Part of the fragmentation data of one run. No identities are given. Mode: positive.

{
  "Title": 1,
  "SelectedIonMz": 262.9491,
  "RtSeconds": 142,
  "peakList": [[86.975, 26], [106.078, 25], [154.931, 21], [168.016, 27], [194.919, 24], [200.950, 24], [202.922, 27], [226.928, 35], [235.937, 22], [244.936, 100]]
}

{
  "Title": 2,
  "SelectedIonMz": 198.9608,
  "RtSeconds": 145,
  "peakList": [[120.942, 42], [122.949, 54], [138.948, 100], [138.965, 79], [140.957, 37], [156.963, 36], [156.980, 42], [158.970, 34], [174.970, 50], [176.992, 33]]
}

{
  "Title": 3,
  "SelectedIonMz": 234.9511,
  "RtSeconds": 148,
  "peakList": [[142.999, 40], [144.924, 41], [151.943, 66], [179.963, 38], [182.930, 48], [190.076, 41], [190.951, 55], [195.910, 47], [216.934, 100], [222.939, 59]]
}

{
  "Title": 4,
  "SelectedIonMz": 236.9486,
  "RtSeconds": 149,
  "peakList": [[123.047, 64], [138.965, 41], [147.117, 46], [165.140, 47], [166.963, 52], [174.920, 51], [188.931, 53], [194.953, 100], [212.955, 53], [234.951, 57]]
}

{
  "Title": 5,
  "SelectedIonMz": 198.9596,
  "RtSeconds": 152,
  "peakList": [[105.953, 32], [109.110, 22], [116.974, 25], [118.103, 24], [138.948, 59], [153.944, 23], [155.141, 24], [156.970, 100], [158.000, 24], [175.966, 26]]
}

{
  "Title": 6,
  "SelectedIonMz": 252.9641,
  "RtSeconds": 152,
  "peakList": [[149.904, 41], [156.924, 62], [156.981, 46], [165.905, 49], [196.919, 42], [198.923, 100], [211.980, 45], [216.935, 47], [234.950, 81], [236.945, 49]]
}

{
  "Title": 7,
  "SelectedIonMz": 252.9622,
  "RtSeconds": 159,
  "peakList": [[136.982, 37], [160.903, 34], [165.895, 39], [179.912, 48], [180.919, 34], [198.930, 100], [200.936, 34], [216.944, 62], [220.245, 44], [234.945, 60]]
}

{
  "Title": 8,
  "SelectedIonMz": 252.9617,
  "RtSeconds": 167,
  "peakList": [[140.992, 46], [178.925, 39], [195.932, 36], [198.930, 97], [200.942, 36], [208.925, 35], [216.933, 54], [218.962, 37], [234.948, 100], [238.964, 39]]
}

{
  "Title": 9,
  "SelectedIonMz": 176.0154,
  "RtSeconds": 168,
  "peakList": [[103.011, 28], [105.945, 38], [116.975, 26], [122.948, 41], [125.006, 30], [126.970, 29], [134.943, 33], [138.953, 87], [156.960, 100], [172.967, 27]]
}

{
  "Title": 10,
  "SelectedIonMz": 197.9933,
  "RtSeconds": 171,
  "peakList": [[106.992, 54], [112.883, 49], [116.935, 79], [128.960, 56], [138.954, 100], [140.990, 51], [152.951, 52], [153.986, 59], [156.964, 88], [174.970, 86]]
}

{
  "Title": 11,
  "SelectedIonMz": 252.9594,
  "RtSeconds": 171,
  "peakList": [[117.070, 23], [138.965, 41], [160.939, 28], [193.953, 23], [198.927, 100], [199.926, 54], [204.937, 25], [208.928, 23], [218.940, 33], [234.946, 52]]
}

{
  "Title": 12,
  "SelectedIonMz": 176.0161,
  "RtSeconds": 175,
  "peakList": [[79.998, 37], [88.954, 30], [100.957, 32], [106.992, 34], [121.855, 32], [133.983, 38], [138.950, 100], [138.969, 33], [139.948, 31], [156.962, 79]]
}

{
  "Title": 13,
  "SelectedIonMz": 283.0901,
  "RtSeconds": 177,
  "peakList": [[105.055, 40], [107.087, 35], [111.120, 32], [113.022, 35], [132.907, 36], [136.063, 100], [201.922, 31], [216.934, 34], [216.961, 28], [234.954, 25]]
}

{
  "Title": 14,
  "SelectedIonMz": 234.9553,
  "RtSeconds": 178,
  "peakList": [[152.958, 43], [156.884, 38], [158.113, 48], [160.868, 43], [169.890, 38], [198.932, 100], [200.923, 57], [216.931, 60], [223.001, 45], [234.954, 70]]
}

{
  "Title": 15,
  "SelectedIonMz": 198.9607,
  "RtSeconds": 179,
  "peakList": [[106.992, 29], [122.949, 29], [131.061, 30], [138.952, 44], [153.971, 28], [155.085, 30], [156.962, 100], [164.036, 31], [174.972, 40], [176.985, 28]]
}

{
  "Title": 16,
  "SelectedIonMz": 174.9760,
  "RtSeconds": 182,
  "peakList": [[115.972, 38], [116.933, 31], [116.974, 82], [120.945, 67], [132.082, 33], [138.953, 88], [140.950, 40], [156.959, 100], [158.978, 31], [169.973, 54]]
}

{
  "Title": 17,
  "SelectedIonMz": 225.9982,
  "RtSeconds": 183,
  "peakList": [[104.966, 42], [120.951, 100], [122.969, 41], [138.963, 68], [156.975, 76], [157.973, 44], [160.036, 44], [162.940, 48], [184.922, 56], [184.968, 41]]
}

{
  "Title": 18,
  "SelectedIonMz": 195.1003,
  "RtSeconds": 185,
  "peakList": [[120.938, 24], [120.954, 27], [128.064, 25], [134.943, 31], [136.062, 36], [152.955, 27], [156.963, 100], [174.973, 47], [175.112, 15], [186.028, 21]]
}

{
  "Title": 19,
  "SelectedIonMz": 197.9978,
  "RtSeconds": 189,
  "peakList": [[72.877, 54], [120.953, 38], [134.943, 51], [138.949, 48], [139.952, 37], [150.963, 41], [151.958, 40], [156.963, 51], [157.938, 41], [174.971, 100]]
}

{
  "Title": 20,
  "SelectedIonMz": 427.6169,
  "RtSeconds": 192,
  "peakList": [[112.051, 76], [136.063, 100], [137.068, 71], [192.084, 48], [295.343, 40], [321.875, 38], [347.077, 42], [358.807, 40], [372.918, 45], [394.828, 43]]
}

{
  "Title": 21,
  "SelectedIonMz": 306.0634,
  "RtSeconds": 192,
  "peakList": [[110.073, 46], [136.063, 100], [151.108, 41], [204.880, 36], [221.926, 43], [241.200, 37], [259.936, 56], [263.904, 41], [269.910, 42], [280.911, 47]]
}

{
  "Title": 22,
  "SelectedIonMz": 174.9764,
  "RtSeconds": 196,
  "peakList": [[92.901, 56], [106.992, 53], [120.925, 75], [120.953, 56], [122.947, 100], [124.970, 59], [138.949, 60], [139.957, 73], [156.960, 90], [157.963, 55]]
}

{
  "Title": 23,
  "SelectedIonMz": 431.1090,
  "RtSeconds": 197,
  "peakList": [[110.866, 37], [112.051, 100], [127.046, 33], [136.064, 39], [152.056, 35], [322.385, 45], [355.376, 39], [378.803, 35], [380.334, 37], [404.840, 34]]
}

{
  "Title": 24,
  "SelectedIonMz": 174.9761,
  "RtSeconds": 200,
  "peakList": [[106.963, 27], [116.929, 23], [121.925, 27], [132.897, 22], [133.085, 26], [138.952, 100], [139.954, 28], [140.948, 49], [158.969, 24], [174.974, 66]]
}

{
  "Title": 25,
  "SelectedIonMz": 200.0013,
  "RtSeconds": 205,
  "peakList": [[113.940, 32], [120.956, 36], [134.942, 31], [138.952, 100], [141.972, 30], [152.955, 31], [156.963, 72], [158.969, 55], [162.059, 28], [174.980, 30]]
}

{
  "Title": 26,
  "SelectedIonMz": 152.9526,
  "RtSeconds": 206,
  "peakList": [[80.938, 7], [116.935, 100], [134.943, 46], [152.953, 40]]
}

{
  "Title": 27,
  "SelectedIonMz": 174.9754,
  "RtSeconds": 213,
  "peakList": [[100.957, 38], [101.071, 13], [120.947, 37], [122.949, 50], [130.065, 25], [138.951, 40], [156.961, 85], [157.963, 45], [158.963, 37], [174.973, 100]]
}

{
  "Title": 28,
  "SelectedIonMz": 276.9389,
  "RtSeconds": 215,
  "peakList": [[115.008, 62], [138.960, 52], [152.953, 47], [153.098, 51], [195.901, 53], [209.072, 59], [234.950, 100], [239.943, 52], [254.906, 53], [254.951, 50]]
}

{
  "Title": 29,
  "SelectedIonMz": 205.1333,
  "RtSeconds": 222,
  "peakList": [[120.976, 49], [138.963, 52], [146.970, 77], [152.051, 54], [156.966, 47], [158.930, 49], [164.976, 100], [167.043, 56], [174.980, 55], [176.977, 55]]
}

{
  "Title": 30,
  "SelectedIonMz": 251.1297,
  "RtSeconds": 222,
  "peakList": [[130.009, 29], [156.912, 25], [164.978, 31], [182.938, 26], [184.879, 25], [194.953, 38], [198.926, 87], [206.988, 25], [216.935, 40], [234.946, 100]]
}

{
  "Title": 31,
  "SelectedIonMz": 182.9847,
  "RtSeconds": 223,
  "peakList": [[97.971, 48], [101.951, 55], [106.962, 64], [115.965, 100], [119.988, 53], [120.955, 51], [125.976, 58], [146.960, 49], [163.962, 58], [166.955, 52]]
}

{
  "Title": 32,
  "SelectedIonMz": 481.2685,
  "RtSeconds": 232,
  "peakList": [[150.973, 45], [180.149, 44], [269.910, 42], [338.883, 40], [339.184, 45], [346.414, 41], [392.332, 53], [400.018, 41], [444.340, 41], [481.264, 100]]
}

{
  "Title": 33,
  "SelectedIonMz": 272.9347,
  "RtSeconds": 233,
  "peakList": [[101.949, 65], [133.044, 62], [152.973, 68], [168.939, 90], [171.101, 81], [188.969, 62], [224.961, 85], [230.935, 87], [254.913, 100], [271.155, 75]]
}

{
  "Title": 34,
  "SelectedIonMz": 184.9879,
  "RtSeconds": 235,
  "peakList": [[101.950, 84], [106.963, 54], [107.962, 55], [115.971, 100], [116.975, 48], [123.078, 95], [133.982, 87], [142.985, 57], [148.948, 67], [156.978, 52]]
}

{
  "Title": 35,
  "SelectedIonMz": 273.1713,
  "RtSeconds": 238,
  "peakList": [[147.023, 46], [184.138, 50], [185.120, 100], [196.117, 44], [201.959, 46], [214.124, 45], [219.183, 45], [225.977, 57], [229.944, 50], [234.952, 42]]
}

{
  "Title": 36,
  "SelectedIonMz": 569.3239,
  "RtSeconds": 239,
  "peakList": [[136.059, 72], [191.106, 63], [336.897, 82], [406.384, 67], [411.984, 87], [419.121, 100], [447.493, 75], [451.493, 75], [471.191, 78], [477.820, 90]]
}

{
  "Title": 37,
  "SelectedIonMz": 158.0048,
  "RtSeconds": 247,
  "peakList": [[48.998, 44], [97.961, 100], [105.949, 44], [116.932, 40], [116.967, 39], [125.086, 20], [133.976, 40], [134.940, 40], [138.965, 43], [152.950, 30]]
}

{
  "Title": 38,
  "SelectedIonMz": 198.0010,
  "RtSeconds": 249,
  "peakList": [[120.089, 39], [120.953, 69], [128.926, 53], [138.959, 100], [139.973, 38], [140.961, 77], [145.970, 42], [148.958, 42], [156.965, 90], [174.974, 85]]
}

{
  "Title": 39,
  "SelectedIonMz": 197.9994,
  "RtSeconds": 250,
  "peakList": [[120.953, 89], [134.947, 47], [138.956, 53], [138.961, 55], [139.959, 45], [156.969, 42], [166.159, 48], [171.098, 43], [174.973, 100], [178.920, 41]]
}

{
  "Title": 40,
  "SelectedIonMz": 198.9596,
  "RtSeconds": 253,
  "peakList": [[116.977, 45], [120.954, 67], [128.949, 65], [134.938, 45], [138.962, 55], [154.943, 46], [156.970, 64], [158.974, 100], [175.980, 47], [176.976, 59]]
}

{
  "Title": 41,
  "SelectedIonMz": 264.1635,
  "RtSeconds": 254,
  "peakList": [[115.056, 23], [123.082, 23], [202.922, 27], [210.072, 26], [222.114, 27], [228.931, 29], [234.130, 26], [244.934, 41], [248.967, 23], [264.162, 100]]
}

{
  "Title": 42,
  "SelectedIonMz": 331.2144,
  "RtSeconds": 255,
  "peakList": [[153.020, 9], [171.122, 10], [205.100, 10], [234.911, 11], [240.925, 11], [244.849, 12], [246.937, 10], [269.903, 14], [329.192, 15], [331.210, 100]]
}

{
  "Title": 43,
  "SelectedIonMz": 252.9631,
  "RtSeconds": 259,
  "peakList": [[107.085, 44], [115.912, 36], [132.045, 40], [187.124, 44], [192.101, 41], [198.925, 41], [200.142, 37], [216.931, 73], [222.989, 38], [234.947, 100]]
}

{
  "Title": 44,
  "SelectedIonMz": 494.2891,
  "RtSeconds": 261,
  "peakList": [[133.090, 74], [189.098, 59], [388.820, 87], [390.344, 100], [399.704, 64], [431.794, 67], [436.825, 66], [441.426, 92], [473.692, 62], [494.296, 66]]
}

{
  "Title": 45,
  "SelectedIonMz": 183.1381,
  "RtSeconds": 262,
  "peakList": [[98.965, 73], [101.951, 98], [116.971, 100], [120.957, 52], [120.965, 65], [126.970, 47], [133.974, 55], [138.949, 48], [142.990, 59], [174.981, 51]]
}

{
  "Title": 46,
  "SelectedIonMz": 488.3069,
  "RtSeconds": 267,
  "peakList": [[291.209, 72], [340.175, 100], [353.870, 83], [362.924, 75], [387.847, 89], [409.991, 74], [415.864, 74], [429.296, 77], [438.816, 79], [448.829, 75]]
}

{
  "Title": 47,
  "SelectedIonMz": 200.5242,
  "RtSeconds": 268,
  "peakList": [[106.992, 99], [116.979, 59], [123.117, 54], [125.059, 44], [130.087, 46], [140.960, 79], [152.951, 63], [158.972, 100], [171.132, 46], [173.064, 44]]
}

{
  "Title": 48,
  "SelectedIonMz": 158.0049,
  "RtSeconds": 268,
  "peakList": [[106.959, 43], [108.973, 47], [115.963, 44], [116.927, 38], [116.977, 41], [124.975, 100], [133.980, 43], [134.936, 36], [134.975, 40], [152.951, 39]]
}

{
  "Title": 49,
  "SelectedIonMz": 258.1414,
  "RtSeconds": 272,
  "peakList": [[122.073, 100], [154.951, 52], [169.040, 64], [173.130, 55], [198.924, 57], [200.937, 64], [200.985, 50], [205.128, 50], [245.117, 81], [256.278, 50]]
}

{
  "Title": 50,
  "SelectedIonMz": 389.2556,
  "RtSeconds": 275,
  "peakList": [[146.062, 44], [149.024, 91], [233.927, 39], [260.195, 54], [268.868, 38], [294.339, 36], [298.344, 42], [301.156, 39], [310.880, 35], [387.236, 100]]
}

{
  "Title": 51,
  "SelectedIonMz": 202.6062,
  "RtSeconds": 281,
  "peakList": [[91.053, 51], [95.088, 49], [101.951, 100], [133.058, 62], [137.963, 54], [143.085, 45], [148.106, 44], [155.978, 62], [170.960, 60], [179.131, 67]]
}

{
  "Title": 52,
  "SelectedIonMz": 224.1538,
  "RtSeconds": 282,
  "peakList": [[101.959, 55], [116.981, 57], [125.024, 62], [142.982, 53], [144.110, 52], [162.938, 58], [166.954, 100], [172.109, 74], [181.102, 54], [206.150, 72]]
}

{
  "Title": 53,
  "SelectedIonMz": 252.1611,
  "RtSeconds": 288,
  "peakList": [[123.095, 65], [138.965, 68], [164.958, 60], [190.925, 76], [195.028, 60], [198.933, 67], [216.939, 100], [222.927, 65], [234.947, 65], [244.055, 71]]
}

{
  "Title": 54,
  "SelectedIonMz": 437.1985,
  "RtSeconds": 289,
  "peakList": [[201.092, 59], [230.938, 62], [284.989, 68], [303.115, 100], [307.112, 61], [310.175, 59], [314.870, 64], [343.844, 69], [350.889, 66], [396.209, 69]]
}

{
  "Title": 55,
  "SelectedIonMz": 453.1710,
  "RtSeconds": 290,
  "peakList": [[172.986, 47], [223.087, 51], [237.112, 49], [323.230, 47], [327.127, 59], [330.828, 60], [338.865, 67], [357.884, 66], [363.163, 54], [396.867, 100]]
}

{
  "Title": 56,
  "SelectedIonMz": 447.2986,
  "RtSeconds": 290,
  "peakList": [[107.964, 72], [127.033, 76], [133.104, 80], [215.180, 82], [316.920, 76], [319.245, 100], [401.807, 69], [403.885, 82], [412.284, 68], [413.284, 77]]
}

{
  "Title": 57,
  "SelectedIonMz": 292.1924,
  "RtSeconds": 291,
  "peakList": [[151.096, 16], [167.097, 14], [187.026, 16], [205.151, 15], [212.064, 17], [235.109, 14], [251.925, 14], [253.149, 15], [273.884, 14], [292.191, 100]]
}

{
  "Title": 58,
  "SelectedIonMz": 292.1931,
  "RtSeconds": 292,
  "peakList": [[107.086, 44], [122.062, 36], [137.081, 60], [140.120, 37], [150.089, 39], [181.072, 96], [182.076, 55], [194.080, 100], [224.141, 35], [250.161, 36]]
}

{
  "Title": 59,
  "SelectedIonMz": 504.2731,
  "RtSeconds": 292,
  "peakList": [[134.038, 100], [147.108, 75], [215.148, 79], [348.834, 70], [353.691, 86], [389.841, 84], [409.009, 77], [431.819, 71], [478.286, 70], [486.245, 70]]
}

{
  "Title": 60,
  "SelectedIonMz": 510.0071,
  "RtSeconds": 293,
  "peakList": [[223.102, 93], [334.986, 72], [358.340, 82], [409.290, 72], [424.993, 70], [427.409, 73], [433.193, 83], [446.866, 98], [452.776, 85], [507.312, 100]]
}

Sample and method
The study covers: Acropora, Porites
Mass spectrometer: maXis
Preparation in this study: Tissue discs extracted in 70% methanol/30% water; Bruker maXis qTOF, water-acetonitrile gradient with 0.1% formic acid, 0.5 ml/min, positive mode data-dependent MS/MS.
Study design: Coral holobionts on remote reef islands were sampled along transects across the interface with competing algae or other corals. Samples A to E run from coral, through the interaction zone, into the competitor. The study tests how self versus non-self interactions change the coral metabolome.
This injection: transect sample: E; setting: Malden island; material: coral or algae tissue disc; method: maXis qTOF positive mode; extract: 70% methanol
Project: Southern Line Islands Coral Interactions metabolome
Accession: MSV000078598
